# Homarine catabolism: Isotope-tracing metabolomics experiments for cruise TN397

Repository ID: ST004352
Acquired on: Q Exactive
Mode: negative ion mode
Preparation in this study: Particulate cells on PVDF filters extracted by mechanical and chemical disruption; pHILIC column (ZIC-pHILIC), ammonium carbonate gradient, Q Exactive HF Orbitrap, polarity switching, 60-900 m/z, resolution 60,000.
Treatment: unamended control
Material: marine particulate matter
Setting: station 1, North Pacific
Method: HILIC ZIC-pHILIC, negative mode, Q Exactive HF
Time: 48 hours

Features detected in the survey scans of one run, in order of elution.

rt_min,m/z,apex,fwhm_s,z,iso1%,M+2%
2.94,164.046,5.1e4,11,-,-,-
2.94,188.057,4.8e4,13,-,-,-
2.94,169.051,4.4e4,9,-,-,-
2.96,130.930,6.8e4,7,-,-,-
2.96,99.008,6.5e4,34,-,-,-
2.96,249.178,6.4e4,5,-,-,-
2.99,122.035,2.3e5,6,-,-,-
2.99,79.029,7.3e4,6,-,-,-
2.99,203.093,6.5e4,7,-,-,-
2.99,204.088,5.3e4,16,-,-,-
3.00,115.939,4.7e4,9,-,-,-
3.06,238.128,5.4e4,37,-,-,-
3.09,122.035,2.1e5,5,-,-,-
3.09,117.091,4.9e4,11,-,-,-
3.09,228.070,4.4e4,11,-,-,-
3.11,90.970,5.5e4,11,-,-,-
3.12,102.055,2.0e5,76,-,-,-
3.12,61.037,8.8e4,34,-,-,-
3.12,96.019,4.2e4,11,-,-,-
3.14,146.081,4.8e4,10,-,-,-
3.14,325.185,4.5e4,12,-,-,-
3.16,203.093,4.6e4,11,-,-,-
3.17,134.059,5.6e4,19,-,-,-
3.20,233.067,2.8e5,18,-,-,-
3.20,92.049,1.0e5,26,-,-,-
3.20,199.170,5.7e4,59,-,-,-
3.20,215.056,5.5e4,15,-,-,-
3.22,125.035,2.0e5,20,-,-,-
3.22,119.035,5.7e4,7,-,-,-
3.23,289.093,1.1e5,35,-,-,-
3.23,214.080,1.1e5,5,-,-,-
3.23,93.045,9.5e4,18,-,-,-
3.23,117.019,7.9e4,22,-,-,-
3.23,155.035,7.2e4,8,-,-,-
3.23,80.024,5.5e4,12,-,-,-
3.23,112.039,4.9e4,13,-,-,-
3.25,93.020,5.4e4,9,-,-,-
3.25,141.066,4.1e4,14,-,-,-
3.26,109.941,6.4e4,39,-,-,-
3.26,146.054,4.7e4,8,-,-,-
3.26,96.044,4.2e4,16,-,-,-
3.29,239.113,5.4e4,46,-,-,-
3.31,95.979,2.8e5,64,-,-,-
3.32,213.073,9.1e4,6,-,-,-
3.34,61.115,2.6e5,15,-,-,-
3.34,126.030,4.2e4,15,-,-,-
3.35,160.972,8.9e4,9,-,-,-
3.37,117.055,4.3e4,6,-,-,-
3.40,110.975,2.7e5,14,-,-,-
3.46,178.026,7.9e4,28,-,-,-
3.48,61.036,1.2e5,55,-,-,-
3.48,122.024,9.8e4,25,-,-,-
3.48,117.091,4.6e4,16,-,-,-
3.49,82.953,4.3e5,11,-,-,-
3.49,107.024,3.0e5,12,-,-,-
3.49,228.089,7.8e4,32,-,-,-
3.49,66.017,5.2e4,10,-,-,-
3.51,96.056,4.2e5,20,-,-,-
3.51,116.024,3.0e5,61,-,-,-
3.51,89.013,2.9e5,102,-,-,-
3.51,74.024,2.5e5,175,-,-,-
3.51,84.950,1.5e5,10,-,-,-
3.51,133.059,1.5e5,9,-,-,-
3.51,96.008,1.5e5,5,-,-,-
3.51,122.071,1.2e5,8,-,-,-
3.51,84.044,1.2e5,43,-,-,-
3.51,211.073,8.7e4,42,-,-,-
3.51,85.003,6.8e4,12,-,-,-
3.51,230.105,6.7e4,24,-,-,-
3.51,164.057,5.4e4,9,-,-,-
3.52,90.009,4.8e5,55,-,-,-
3.52,185.083,1.8e5,8,-,-,-
3.52,213.089,1.7e5,16,-,-,-
3.52,114.019,1.7e5,11,-,-,-
3.52,158.071,1.4e5,16,-,-,-
3.52,78.918,7.2e4,57,-,-,-
3.52,119.048,7.1e4,6,-,-,-
3.52,179.057,7.0e4,26,-,-,-
3.52,176.093,6.6e4,9,-,-,-
3.52,151.050,6.4e4,6,-,-,-
3.52,229.084,6.0e4,15,-,-,-
3.52,139.062,5.8e4,8,-,-,-
3.52,255.100,5.0e4,8,-,-,-
3.54,169.051,6.2e4,27,-,-,-
3.55,116.933,4.8e5,45,-,-,-
3.55,111.008,6.8e4,42,-,-,-
3.55,165.041,4.2e4,5,-,-,-
3.57,155.001,8.3e4,15,-,-,-
3.57,150.030,8.0e4,21,-,-,-
3.57,178.073,6.1e4,9,-,-,-
3.57,205.072,6.1e4,31,-,-,-
3.57,189.089,5.8e4,19,-,-,-
3.57,116.034,4.7e4,10,-,-,-
3.57,97.003,4.1e4,5,-,-,-
3.58,112.014,5.1e4,23,-,-,-
3.60,123.038,5.4e4,7,-,-,-
3.60,238.127,4.6e4,14,-,-,-
3.63,214.080,9.1e4,20,-,-,-
3.63,212.236,5.3e4,9,-,-,-
3.64,68.024,1.0e5,16,-,-,-
3.64,248.766,9.2e4,6,-,-,-
3.64,211.912,6.8e4,5,-,-,-
3.64,249.178,6.7e4,8,-,-,-
3.66,210.059,1.5e5,43,-,-,-
3.66,125.071,9.7e4,45,-,-,-
3.66,193.073,8.4e4,42,-,-,-
3.66,105.982,7.6e4,21,-,-,-
3.66,100.003,7.3e4,19,-,-,-
3.66,157.011,6.3e4,9,-,-,-
3.66,106.097,5.1e4,17,-,-,-
3.67,93.033,3.0e5,144,-,-,-
3.67,103.039,1.9e5,27,-,-,-
3.67,91.039,6.6e4,13,-,-,-
3.67,123.030,5.9e4,27,-,-,-
3.69,65.997,4.1e5,7,-,-,-
3.69,69.008,3.4e5,51,-,-,-
3.69,99.019,3.4e5,62,-,-,-
3.69,134.071,3.3e5,37,-,-,-
3.69,98.035,1.9e5,19,-,-,-
3.69,119.035,1.6e5,17,-,-,-
3.69,109.051,1.4e5,13,-,-,-
3.69,146.046,1.2e5,17,-,-,-
3.69,117.020,1.2e5,14,-,-,-
3.69,87.019,1.1e5,23,-,-,-
3.69,112.039,1.1e5,18,-,-,-
3.69,94.004,1.0e5,9,-,-,-
3.69,122.054,8.2e4,16,-,-,-
3.69,191.057,8.1e4,23,-,-,-
3.69,99.055,7.8e4,33,-,-,-
3.69,243.100,7.4e4,26,-,-,-
3.69,97.003,7.0e4,5,-,-,-
3.69,128.034,6.5e4,36,-,-,-
3.69,160.070,6.1e4,8,-,-,-
3.69,93.019,6.1e4,18,-,-,-
3.69,126.066,4.9e4,22,-,-,-
3.70,127.050,1.2e5,33,-,-,-
3.70,188.057,1.2e5,17,-,-,-
3.70,154.061,6.5e4,27,-,-,-
3.70,226.932,5.2e4,18,-,-,-
3.72,87.008,3.0e5,33,-,-,-
3.74,222.970,7.2e4,16,-,-,-
3.74,132.019,6.7e4,25,-,-,-
3.74,178.061,6.6e4,23,-,-,-
3.74,99.008,6.6e4,20,-,-,-
3.75,115.039,4.1e5,25,-,-,-
3.75,141.001,9.9e4,37,-,-,-
3.75,224.094,4.8e4,7,-,-,-
3.75,97.028,4.7e4,7,-,-,-
3.75,207.088,4.4e4,10,-,-,-
3.78,213.089,1.2e5,5,-,-,-
3.80,117.019,1.1e5,11,-,-,-
3.80,238.128,6.6e4,12,-,-,-
3.80,218.105,6.4e4,24,-,-,-
3.80,164.065,5.9e4,15,-,-,-
3.81,61.001,4.7e5,7,-,-,-
3.81,562.873,5.3e4,8,-,-,-
3.81,227.202,4.5e4,12,-,-,-
3.86,164.057,6.3e4,18,-,-,-
3.87,61.027,1.1e5,58,-,-,-
3.89,148.070,5.0e4,6,-,-,-
3.89,112.014,4.7e4,6,-,-,-
3.90,134.059,1.0e5,42,-,-,-
3.90,159.030,5.6e4,31,-,-,-
3.90,115.006,4.8e4,7,-,-,-
3.92,207.066,3.9e5,6,-,-,-
3.92,211.097,1.3e5,6,-,-,-
3.93,201.089,8.5e4,54,-,-,-
3.93,150.030,7.9e4,34,-,-,-
3.93,139.062,7.6e4,20,-,-,-
3.93,134.046,7.3e4,15,-,-,-
3.93,141.066,7.1e4,23,-,-,-
3.93,83.043,6.8e4,10,-,-,-
3.93,248.766,6.1e4,11,-,-,-
3.93,178.061,4.6e4,8,-,-,-
3.95,111.019,2.4e5,44,-,-,-
3.95,76.003,2.0e5,8,-,-,-
3.95,100.984,9.3e4,66,-,-,-
3.97,129.018,2.4e5,34,-,-,-
3.97,172.957,1.4e5,25,-,-,-
3.97,214.081,1.1e5,32,-,-,-
3.97,336.328,9.0e4,16,-,-,-
3.97,163.076,6.3e4,6,-,-,-
3.97,191.057,5.9e4,11,-,-,-
3.97,91.039,5.8e4,27,-,-,-
3.97,182.996,5.1e4,6,-,-,-
3.97,158.035,4.9e4,7,-,-,-
3.97,115.003,4.5e4,11,-,-,-
3.98,170.047,4.9e4,20,-,-,-
4.00,213.089,1.1e5,10,-,-,-
4.00,137.071,8.0e4,41,-,-,-
4.00,96.044,7.2e4,41,-,-,-
4.00,97.003,6.1e4,17,-,-,-
4.03,66.017,1.1e5,28,-,-,-
4.03,205.072,7.1e4,7,-,-,-
4.03,116.034,6.0e4,15,-,-,-
4.03,93.020,5.2e4,12,-,-,-
4.05,72.992,1.1e5,35,-,-,-
4.05,117.020,1.1e5,18,-,-,-
4.05,187.108,6.4e4,22,-,-,-
4.05,92.026,5.8e4,8,-,-,-
